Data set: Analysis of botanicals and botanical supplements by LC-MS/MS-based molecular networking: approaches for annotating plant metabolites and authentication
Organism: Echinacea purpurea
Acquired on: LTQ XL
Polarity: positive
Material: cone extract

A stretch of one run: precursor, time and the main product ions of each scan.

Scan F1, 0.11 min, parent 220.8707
72.9029 (100)  133.0429 (5)  150.9478 (4)  163.0379 (3)  165.0806 (6)  175.1681 (5)  175.9996 (4)  179.0789 (7)  190.8441 (3)  193.1140 (18)  204.1392 (68)  204.9590 (84)  205.9989 (32)  206.9371 (4)

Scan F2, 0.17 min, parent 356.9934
267.0140 (21)  268.0735 (20)  268.9832 (100)  286.9641 (10)  341.1453 (7)

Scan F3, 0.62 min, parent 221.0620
121.0463 (3)  122.9922 (3)  151.0679 (4)  158.8982 (4)  163.1699 (4)  164.9670 (10)  175.1695 (10)  179.0076 (8)  193.0426 (19)  203.2029 (13)  205.0175 (100)  206.1456 (21)  207.0153 (7)

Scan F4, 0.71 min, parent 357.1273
266.9529 (22)  267.9185 (16)  268.9980 (100)  286.9834 (16)  341.0157 (7)

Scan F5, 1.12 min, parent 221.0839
132.9076 (5)  136.9953 (5)  151.0028 (5)  153.0158 (3)  164.9739 (13)  174.9097 (4)  178.9715 (7)  193.1090 (17)  202.8906 (8)  205.1019 (100)  206.0793 (19)  206.9969 (11)

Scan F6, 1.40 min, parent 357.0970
266.9631 (24)  267.9348 (13)  269.0267 (100)  287.0400 (7)  341.1042 (7)

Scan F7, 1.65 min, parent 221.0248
95.1062 (4)  133.0095 (4)  134.9571 (5)  151.0129 (5)  152.9293 (4)  161.0080 (3)  162.9747 (10)  164.9633 (11)  175.0041 (8)  177.1299 (5)  179.0377 (6)  191.9667 (4)  193.0519 (25)  203.0401 (10)  204.1452 (16)  205.0333 (100)  206.1791 (24)  206.9747 (6)

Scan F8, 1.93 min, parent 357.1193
267.0408 (24)  267.9175 (15)  269.0168 (100)  287.0142 (11)  341.0094 (10)

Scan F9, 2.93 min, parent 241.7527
199.9369 (5)  200.9496 (10)  224.0285 (100)

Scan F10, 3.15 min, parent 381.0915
200.9942 (100)  219.0515 (99)  240.0929 (3)  244.9452 (25)  260.9868 (18)  267.0781 (25)  275.1189 (8)  282.9802 (5)  291.6983 (15)  296.7591 (7)  300.0550 (4)  312.9589 (3)  320.9576 (14)  334.9945 (21)  339.9948 (7)  360.9360 (7)  362.3548 (6)  363.0659 (15)

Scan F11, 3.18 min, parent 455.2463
139.8585 (8)  160.1767 (4)  173.0011 (4)  197.9868 (10)  233.0566 (31)  250.8575 (21)  256.7990 (11)  273.0905 (86)  277.2129 (7)  293.0950 (44)  310.6682 (13)  319.1581 (11)  331.2110 (16)  335.1984 (100)  371.0084 (32)  379.0791 (15)  387.0732 (58)  395.9185 (7)  408.9560 (67)  412.2224 (6)  424.9866 (5)  437.1028 (5)

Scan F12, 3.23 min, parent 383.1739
200.8691 (8)  202.1788 (27)  202.9349 (88)  221.1311 (89)  244.7443 (5)  277.1399 (4)  281.1302 (5)  282.2134 (4)  302.0668 (11)  307.1089 (11)  314.9852 (6)  319.2613 (6)  323.0809 (4)  327.2744 (3)  333.9283 (3)  337.1489 (100)  365.0277 (6)
